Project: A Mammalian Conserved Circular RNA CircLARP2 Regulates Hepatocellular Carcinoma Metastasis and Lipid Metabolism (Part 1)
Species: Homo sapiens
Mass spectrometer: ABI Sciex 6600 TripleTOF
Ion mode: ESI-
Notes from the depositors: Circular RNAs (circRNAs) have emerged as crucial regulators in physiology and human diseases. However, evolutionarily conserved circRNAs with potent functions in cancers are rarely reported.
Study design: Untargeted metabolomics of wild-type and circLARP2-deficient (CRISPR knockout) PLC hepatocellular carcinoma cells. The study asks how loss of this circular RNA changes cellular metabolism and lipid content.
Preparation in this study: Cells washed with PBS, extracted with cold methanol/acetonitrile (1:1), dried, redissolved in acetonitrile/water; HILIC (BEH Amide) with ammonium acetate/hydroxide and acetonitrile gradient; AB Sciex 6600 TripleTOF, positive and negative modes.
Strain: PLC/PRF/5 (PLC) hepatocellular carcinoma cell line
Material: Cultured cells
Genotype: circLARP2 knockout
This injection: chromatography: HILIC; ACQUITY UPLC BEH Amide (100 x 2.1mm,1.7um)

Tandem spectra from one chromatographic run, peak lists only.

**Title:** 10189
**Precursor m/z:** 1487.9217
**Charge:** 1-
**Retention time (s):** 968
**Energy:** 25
|Ion m/z|Relative|
|---|---|
|81.971|135|
|104.079|121|
|152.996|348|
|253.219|999|
|279.234|593|
|281.249|427|
|389.212|231|
|733.860|136|
|1419.930|684|

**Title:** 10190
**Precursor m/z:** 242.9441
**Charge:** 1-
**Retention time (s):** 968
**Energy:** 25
|Ion m/z|Relative|
|---|---|
|146.961|269|
|174.956|999|

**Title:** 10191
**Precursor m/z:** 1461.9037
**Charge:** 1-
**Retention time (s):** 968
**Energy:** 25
|Ion m/z|Relative|
|---|---|
|124.939|178|
|152.996|523|
|195.202|202|
|253.218|999|
|279.234|672|
|281.250|465|
|389.212|280|
|415.224|215|
|438.911|179|
|730.249|178|
|829.447|228|
|1009.661|190|
|1269.731|199|
|1393.935|222|

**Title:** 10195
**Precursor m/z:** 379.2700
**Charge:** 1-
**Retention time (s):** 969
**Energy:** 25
|Ion m/z|Relative|
|---|---|
|174.956|999|
|242.945|159|
|311.169|109|
|338.220|37|
|342.209|37|

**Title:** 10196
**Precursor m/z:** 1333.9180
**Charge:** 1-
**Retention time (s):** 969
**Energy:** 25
|Ion m/z|Relative|
|---|---|
|152.995|714|
|253.217|827|
|301.906|999|
|346.256|574|
|529.762|434|
|755.511|436|

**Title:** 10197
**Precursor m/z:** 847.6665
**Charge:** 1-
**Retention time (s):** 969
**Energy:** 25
|Ion m/z|Relative|
|---|---|
|301.801|210|
|401.001|204|
|421.095|227|
|584.008|242|
|604.436|234|
|847.665|999|

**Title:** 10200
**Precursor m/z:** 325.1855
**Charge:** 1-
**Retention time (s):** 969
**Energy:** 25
|Ion m/z|Relative|
|---|---|
|189.008|74|
|211.151|27|
|216.001|31|
|325.185|999|

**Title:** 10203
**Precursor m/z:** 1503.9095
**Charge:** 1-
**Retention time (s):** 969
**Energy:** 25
|Ion m/z|Relative|
|---|---|
|78.809|340|
|118.417|389|
|152.995|395|
|253.219|999|
|279.233|723|
|281.249|432|
|543.594|416|
|671.119|397|
|893.142|406|
|1445.934|989|
|1460.085|410|

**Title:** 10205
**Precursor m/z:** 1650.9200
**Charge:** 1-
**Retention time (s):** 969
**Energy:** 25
|Ion m/z|Relative|
|---|---|
|85.609|411|
|101.519|427|
|215.007|999|
|241.311|478|
|261.196|429|
|596.882|447|
|682.417|490|

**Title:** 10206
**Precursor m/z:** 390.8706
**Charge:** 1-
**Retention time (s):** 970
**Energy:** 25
|Ion m/z|Relative|
|---|---|
|202.929|999|
|216.007|430|
|226.151|321|
|296.762|374|
|330.252|362|

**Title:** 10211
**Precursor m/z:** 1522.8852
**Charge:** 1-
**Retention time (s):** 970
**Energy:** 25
|Ion m/z|Relative|
|---|---|
|87.645|708|
|146.675|758|
|213.112|842|
|239.319|932|
|717.561|951|
|780.480|967|
|889.056|999|

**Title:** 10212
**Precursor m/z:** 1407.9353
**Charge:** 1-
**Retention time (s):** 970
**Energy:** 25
|Ion m/z|Relative|
|---|---|
|78.958|84|
|152.995|289|
|215.909|50|
|241.219|34|
|253.218|999|
|254.946|60|
|267.234|393|
|281.249|419|
|389.212|204|
|403.230|68|
|417.239|45|
|452.203|32|
|565.201|49|
|667.275|38|
|801.415|79|
|815.429|156|
|829.442|164|
|843.465|75|
|1407.933|493|

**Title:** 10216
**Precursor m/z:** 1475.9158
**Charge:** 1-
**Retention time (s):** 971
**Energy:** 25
|Ion m/z|Relative|
|---|---|
|78.958|481|
|152.995|895|
|221.780|87|
|253.219|987|
|254.223|159|
|267.234|398|
|277.047|113|
|279.234|394|
|281.250|999|
|282.253|409|
|301.898|263|
|389.212|227|
|417.244|130|
|746.467|129|
|829.443|116|
|843.484|119|
|1407.933|512|

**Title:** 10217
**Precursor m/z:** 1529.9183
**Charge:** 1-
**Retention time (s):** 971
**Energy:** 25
|Ion m/z|Relative|
|---|---|
|165.274|615|
|253.220|999|
|279.235|943|
|303.123|551|
|808.134|596|

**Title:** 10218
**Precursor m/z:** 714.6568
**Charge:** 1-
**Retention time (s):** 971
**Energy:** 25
|Ion m/z|Relative|
|---|---|
|204.553|916|
|281.248|999|
|509.144|859|
|616.575|819|

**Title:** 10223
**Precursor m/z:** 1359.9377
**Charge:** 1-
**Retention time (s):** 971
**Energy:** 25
|Ion m/z|Relative|
|---|---|
|78.958|423|
|96.968|43|
|152.996|643|
|203.907|35|
|227.203|207|
|231.143|36|
|241.218|202|
|253.218|999|
|255.234|118|
|267.233|256|
|281.250|294|
|301.947|125|
|307.940|35|
|363.194|74|
|377.211|99|
|389.211|344|
|403.227|125|
|407.222|149|
|417.243|102|
|421.241|39|
|631.436|157|
|643.444|49|
|645.455|73|
|657.451|60|
|659.469|61|
|671.473|79|
|1359.932|193|

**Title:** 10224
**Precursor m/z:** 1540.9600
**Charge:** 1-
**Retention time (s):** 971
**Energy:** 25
|Ion m/z|Relative|
|---|---|
|77.314|255|
|82.606|237|
|152.995|287|
|157.626|227|
|173.106|276|
|212.253|288|
|216.095|541|
|232.437|293|
|253.217|350|
|279.235|999|
|281.251|453|
|352.528|268|
|365.460|306|
|404.296|273|
|594.746|283|
|1119.309|297|
|1472.964|783|

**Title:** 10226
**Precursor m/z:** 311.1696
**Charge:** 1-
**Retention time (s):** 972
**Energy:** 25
|Ion m/z|Relative|
|---|---|
|146.961|89|
|174.956|999|
|223.042|54|
|267.031|33|
|311.170|456|

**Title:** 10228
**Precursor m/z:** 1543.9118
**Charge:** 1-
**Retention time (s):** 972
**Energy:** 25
|Ion m/z|Relative|
|---|---|
|86.114|290|
|88.742|386|
|134.905|388|
|163.508|340|
|214.515|660|
|253.219|999|
|267.235|358|
|288.698|298|
|818.294|342|
|1407.934|862|

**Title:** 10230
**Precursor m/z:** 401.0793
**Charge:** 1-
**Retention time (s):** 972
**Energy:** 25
|Ion m/z|Relative|
|---|---|
|112.985|455|
|128.064|168|
|169.913|144|
|171.044|138|
|176.991|134|
|217.844|187|
|278.129|164|
|313.100|420|
|331.111|999|
|357.091|452|
|386.247|144|

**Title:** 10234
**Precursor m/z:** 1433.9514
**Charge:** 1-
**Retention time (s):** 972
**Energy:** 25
|Ion m/z|Relative|
|---|---|
|78.958|147|
|100.907|116|
|147.836|125|
|152.995|499|
|153.197|137|
|185.066|145|
|253.218|999|
|267.234|925|
|279.234|986|
|281.250|788|
|339.748|136|
|389.212|225|
|415.226|208|
|636.751|159|
|855.450|154|
|1433.948|917|

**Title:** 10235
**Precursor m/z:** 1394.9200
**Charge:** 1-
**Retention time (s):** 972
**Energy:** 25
|Ion m/z|Relative|
|---|---|
|115.028|198|
|152.996|326|
|154.991|204|
|253.217|999|
|254.221|228|
|281.250|306|
|615.302|206|
|733.090|231|
|1394.924|568|

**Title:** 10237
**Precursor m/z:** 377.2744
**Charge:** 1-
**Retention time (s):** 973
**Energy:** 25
|Ion m/z|Relative|
|---|---|
|77.010|612|
|82.735|653|
|104.953|999|
|182.505|547|
|210.117|716|

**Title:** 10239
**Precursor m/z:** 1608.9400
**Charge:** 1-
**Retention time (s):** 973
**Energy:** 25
|Ion m/z|Relative|
|---|---|
|86.996|826|
|94.432|637|
|97.460|760|
|116.609|689|
|119.929|667|
|396.057|807|
|602.810|964|
|1453.536|999|

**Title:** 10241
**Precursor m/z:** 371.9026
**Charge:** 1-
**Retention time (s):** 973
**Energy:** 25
|Ion m/z|Relative|
|---|---|
|79.948|467|
|143.242|451|
|208.814|513|
|235.927|999|
|255.358|534|

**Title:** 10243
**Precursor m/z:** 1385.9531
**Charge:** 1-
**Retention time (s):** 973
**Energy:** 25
|Ion m/z|Relative|
|---|---|
|78.958|311|
|96.969|41|
|152.996|553|
|241.218|33|
|253.218|999|
|267.234|446|
|279.234|86|
|281.250|364|
|389.212|363|
|403.227|126|
|407.222|142|
|415.226|32|
|417.243|88|
|421.239|43|
|643.437|78|
|657.453|146|
|671.469|147|
|685.483|70|
|1385.955|162|

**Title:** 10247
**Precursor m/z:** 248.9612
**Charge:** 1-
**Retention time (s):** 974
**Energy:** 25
|Ion m/z|Relative|
|---|---|
|112.985|999|

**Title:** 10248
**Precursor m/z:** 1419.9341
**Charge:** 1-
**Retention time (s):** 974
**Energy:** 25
|Ion m/z|Relative|
|---|---|
|78.958|112|
|152.995|328|
|215.131|90|
|215.149|108|
|230.743|83|
|253.218|999|
|279.234|451|
|281.249|453|
|389.210|220|
|415.223|104|
|801.438|108|
|827.426|212|
|829.433|126|
|1419.944|465|

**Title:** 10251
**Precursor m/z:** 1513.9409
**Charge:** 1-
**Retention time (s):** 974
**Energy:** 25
|Ion m/z|Relative|
|---|---|
|76.043|302|
|78.129|332|
|123.891|287|
|152.995|727|
|253.219|918|
|279.234|900|
|281.250|920|
|301.948|945|
|1288.204|354|
|1445.958|999|
|1447.402|361|

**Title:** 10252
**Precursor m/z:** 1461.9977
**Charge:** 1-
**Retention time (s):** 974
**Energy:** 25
|Ion m/z|Relative|
|---|---|
|78.958|394|
|152.995|794|
|159.854|161|
|186.981|204|
|194.994|175|
|253.218|668|
|267.234|537|
|279.234|999|
|281.249|559|
|303.234|301|
|403.226|315|
|516.739|197|
|1389.105|224|
|1393.924|342|

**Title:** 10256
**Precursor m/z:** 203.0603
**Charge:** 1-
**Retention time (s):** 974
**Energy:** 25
|Ion m/z|Relative|
|---|---|
|99.925|34|
|114.938|114|
|118.965|125|
|156.999|35|
|158.893|49|
|158.998|49|
|160.892|136|
|161.013|999|
|175.065|33|
|201.046|34|
|203.060|249|

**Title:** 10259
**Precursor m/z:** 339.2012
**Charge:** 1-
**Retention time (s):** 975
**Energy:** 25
|Ion m/z|Relative|
|---|---|
|112.985|48|
|155.965|29|
|191.110|35|
|339.201|999|

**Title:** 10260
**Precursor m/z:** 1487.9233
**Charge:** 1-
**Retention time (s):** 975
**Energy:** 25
|Ion m/z|Relative|
|---|---|
|103.959|341|
|152.995|522|
|154.087|377|
|239.001|348|
|253.218|999|
|277.990|364|
|279.234|848|
|281.249|585|
|409.218|398|
|1315.066|400|
|1419.967|422|

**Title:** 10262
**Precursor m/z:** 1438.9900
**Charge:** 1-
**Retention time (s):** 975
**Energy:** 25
|Ion m/z|Relative|
|---|---|
|78.958|421|
|152.996|762|
|230.104|112|
|267.234|400|
|268.239|130|
|279.235|999|
|280.238|334|
|281.249|394|
|323.729|126|
|415.227|373|
|430.418|105|
|631.060|114|
|683.476|138|
|684.474|150|

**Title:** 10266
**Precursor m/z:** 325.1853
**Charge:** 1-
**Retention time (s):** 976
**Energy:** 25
|Ion m/z|Relative|
|---|---|
|104.953|28|
|121.943|25|
|189.007|103|
|325.185|999|

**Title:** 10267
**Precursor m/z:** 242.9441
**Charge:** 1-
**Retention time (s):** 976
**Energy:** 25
|Ion m/z|Relative|
|---|---|
|146.961|245|
|174.956|999|

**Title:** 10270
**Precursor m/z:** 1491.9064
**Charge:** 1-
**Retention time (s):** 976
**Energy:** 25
|Ion m/z|Relative|
|---|---|
|213.216|741|
|253.216|999|
|281.250|995|
|327.927|835|

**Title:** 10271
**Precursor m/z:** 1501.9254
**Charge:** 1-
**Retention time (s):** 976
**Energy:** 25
|Ion m/z|Relative|
|---|---|
|78.958|375|
|80.876|139|
|108.604|152|
|152.996|878|
|216.144|145|
|253.220|697|
|267.234|465|
|279.233|901|
|280.238|232|
|281.250|999|
|282.252|267|
|402.817|134|
|415.227|334|
|417.239|199|
|526.939|151|
|611.046|139|
|701.928|137|
|762.315|141|
|1433.939|663|

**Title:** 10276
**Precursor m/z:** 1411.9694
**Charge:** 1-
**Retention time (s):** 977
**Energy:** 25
|Ion m/z|Relative|
|---|---|
|78.958|591|
|96.969|73|
|152.995|929|
|253.218|950|
|267.234|709|
|279.234|999|
|281.250|644|
|389.211|354|
|403.227|209|
|407.222|142|
|415.226|321|
|417.242|133|
|421.237|80|
|433.237|134|
|435.252|42|
|657.452|150|
|669.451|112|
|671.467|149|
|683.468|131|
|685.483|89|
|697.482|151|
|1411.967|236|

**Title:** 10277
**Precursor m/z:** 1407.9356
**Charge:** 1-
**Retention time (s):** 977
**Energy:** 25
|Ion m/z|Relative|
|---|---|
|76.977|66|
|78.958|152|
|152.996|302|
|253.218|999|
|267.234|455|
|279.236|130|
|281.250|316|
|389.212|200|
|588.137|82|
|683.038|79|
|815.429|148|
|829.456|149|
|1407.940|593|
